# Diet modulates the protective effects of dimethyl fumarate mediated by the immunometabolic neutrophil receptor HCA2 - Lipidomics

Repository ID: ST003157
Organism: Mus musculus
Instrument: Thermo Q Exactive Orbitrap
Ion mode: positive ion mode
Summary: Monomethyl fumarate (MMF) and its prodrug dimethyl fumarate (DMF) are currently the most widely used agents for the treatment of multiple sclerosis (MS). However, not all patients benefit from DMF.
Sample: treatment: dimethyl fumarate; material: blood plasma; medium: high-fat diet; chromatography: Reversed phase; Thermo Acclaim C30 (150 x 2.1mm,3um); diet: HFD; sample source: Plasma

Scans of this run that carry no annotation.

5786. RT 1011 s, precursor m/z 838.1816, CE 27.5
[86.0967=335,91.9490=94,91.9552=38,146.9824=269,459.7800=24,614.6157=23,654.6182=1000,655.6195=240,778.6105=337,779.6143=87]

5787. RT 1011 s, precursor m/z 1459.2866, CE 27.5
[215.8906=176,263.3019=175,496.5822=190,652.1003=192,654.6163=1000,655.6177=646,778.6074=560,779.6017=476,837.6870=230,838.6761=256]

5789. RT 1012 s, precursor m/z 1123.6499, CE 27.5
[86.0965=147,91.9492=446,91.9553=306,106.8974=141,160.8515=126,654.6187=1000,734.1847=157,778.6086=708,837.6749=595,904.6014=150,911.6304=158,929.9204=159,958.6946=152,1100.0515=156]

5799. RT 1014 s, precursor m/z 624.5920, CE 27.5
[56.9128=367,88.9963=382,91.9489=836,91.9545=1000,174.0923=524,189.0925=442,307.2725=446,501.4785=496]

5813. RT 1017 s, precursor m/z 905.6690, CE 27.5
[86.0967=259,91.9511=80,146.9821=169,184.0739=226,614.6278=34,632.6310=31,654.6180=1000,778.6116=654,837.6841=173]

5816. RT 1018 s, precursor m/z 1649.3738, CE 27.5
[118.4238=131,120.2210=122,262.6371=187,316.4603=219,347.8127=208,435.7878=217,557.6694=302,654.6240=917,655.6293=584,778.6191=1000,779.6132=440,835.6957=354]

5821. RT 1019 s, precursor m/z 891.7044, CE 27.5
[91.9533=423,96.9042=168,101.0377=162,184.0746=238,191.1659=172,291.1947=211,355.9009=172,415.7303=234,605.8321=192,891.7090=1000]

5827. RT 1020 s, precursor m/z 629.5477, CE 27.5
[56.0487=267,91.9527=583,129.0092=280,469.2328=313,555.1011=391,629.5483=1000]

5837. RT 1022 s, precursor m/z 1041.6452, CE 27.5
[77.0784=126,86.0966=159,91.9493=342,146.9829=208,215.2411=112,654.6160=924,655.6969=130,778.6096=1000,837.6869=627]

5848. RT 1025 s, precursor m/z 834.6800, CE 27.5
[81.9749=10,91.9496=39,166.1559=11,184.0748=41,406.3744=10,521.4597=19,677.6072=11,775.8593=11,834.6828=1000]

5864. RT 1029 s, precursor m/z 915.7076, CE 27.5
[91.9499=293,91.9550=122,226.9501=126,317.2103=378,540.0732=122,635.4648=273,915.7089=1000]

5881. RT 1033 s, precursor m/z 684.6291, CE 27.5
[91.9510=449,99.0128=110,106.9107=124,231.9555=142,232.2560=125,271.0983=125,443.1277=114,684.6283=1000]

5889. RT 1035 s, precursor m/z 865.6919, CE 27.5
[61.9029=185,80.1084=200,91.9518=355,228.1576=239,306.3039=215,319.2237=253,410.1938=276,436.4499=249,479.2612=291,865.6895=1000]

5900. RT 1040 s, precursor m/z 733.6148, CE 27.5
[57.0704=1000,91.9521=736,96.8844=193,309.1864=518,362.0776=235,365.2490=706,369.2080=365,379.2683=254,450.5527=215,481.3314=214,538.8901=226,621.4943=311,733.6052=325]

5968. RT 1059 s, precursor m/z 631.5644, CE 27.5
[88.9437=75,91.9485=211,91.9547=115,169.9389=93,212.1419=85,426.3702=103,465.2276=90,557.0676=108,631.5651=1000]

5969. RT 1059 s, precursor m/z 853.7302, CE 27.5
[69.9783=324,79.0961=258,91.9532=1000,95.0856=598,109.1016=318,184.0743=651,210.1366=280,217.1961=346,312.9123=320,597.4881=607]

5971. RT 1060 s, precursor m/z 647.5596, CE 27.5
[91.9515=899,119.1599=168,321.2881=172,647.5631=1000]

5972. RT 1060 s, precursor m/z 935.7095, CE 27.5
[91.9487=876,91.9536=1000,135.9576=682,230.0499=675,267.1473=740,267.9758=686,314.1797=779,602.0026=821]

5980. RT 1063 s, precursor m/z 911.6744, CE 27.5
[74.0235=49,91.9498=196,234.9657=60,289.1783=1000,489.0962=56,508.6547=58,577.8428=61,607.4330=160,645.4852=88,905.2515=69,911.6782=437]

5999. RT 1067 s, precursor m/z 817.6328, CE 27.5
[62.9099=68,63.9008=56,91.9498=256,155.1432=99,184.0741=1000,185.0773=166,186.0783=70,387.2049=68,398.0280=71,537.3971=83,817.6302=275]

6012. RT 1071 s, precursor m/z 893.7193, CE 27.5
[91.9498=469,93.0703=114,184.0747=216,231.9873=118,247.1037=123,284.2831=124,474.6509=126,508.6895=128,620.5629=139,637.4811=192,893.7289=1000]

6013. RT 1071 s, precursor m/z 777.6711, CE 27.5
[61.9331=239,91.9513=1000,189.0511=234,208.0914=275,274.2880=273,319.9154=284,334.9256=278,365.8552=236,440.0454=265,573.4012=301]

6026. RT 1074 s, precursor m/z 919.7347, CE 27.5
[87.0445=82,91.9505=418,357.7544=106,383.1539=90,508.8963=111,637.4793=188,639.4923=156,656.6508=110,919.7349=1000]

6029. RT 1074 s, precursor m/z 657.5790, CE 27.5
[59.0444=67,73.0642=90,91.0919=88,91.9488=281,91.9549=177,312.7286=100,657.5806=1000]

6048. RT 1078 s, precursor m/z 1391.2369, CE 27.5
[117.8585=37,345.6827=44,439.3773=66,461.3638=56,506.3590=47,541.4270=80,672.6283=1000,741.6019=641]

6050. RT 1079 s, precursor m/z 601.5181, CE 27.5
[67.0545=287,81.0702=807,91.9480=693,91.9533=1000,95.0860=789,97.1015=366,322.3700=392,488.2530=399,601.5236=590]

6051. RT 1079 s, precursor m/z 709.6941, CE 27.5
[60.0561=835,61.9892=228,80.8853=253,91.9502=1000,155.8452=278,160.0499=277,209.0111=323]

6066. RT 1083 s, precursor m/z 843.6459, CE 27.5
[86.0968=42,91.9486=83,91.9546=44,139.8939=32,173.0670=30,184.0740=1000,209.1129=37,209.9001=30,405.2962=33,615.8212=32,619.2616=31,638.2370=33,792.7906=37,843.6470=143]

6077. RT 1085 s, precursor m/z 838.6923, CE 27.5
[71.0858=360,81.0703=631,91.9501=693,93.0710=269,95.0861=536,104.0675=297,109.1015=385,147.1184=342,163.1485=469,184.0733=613,195.9854=401,226.9525=1000,337.2736=509,655.6154=376]

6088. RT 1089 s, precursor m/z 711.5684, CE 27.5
[80.0888=53,91.9479=76,91.9532=200,109.8419=60,289.2828=78,325.2144=988,327.2305=236,343.2263=645,704.0922=61,711.5711=1000]
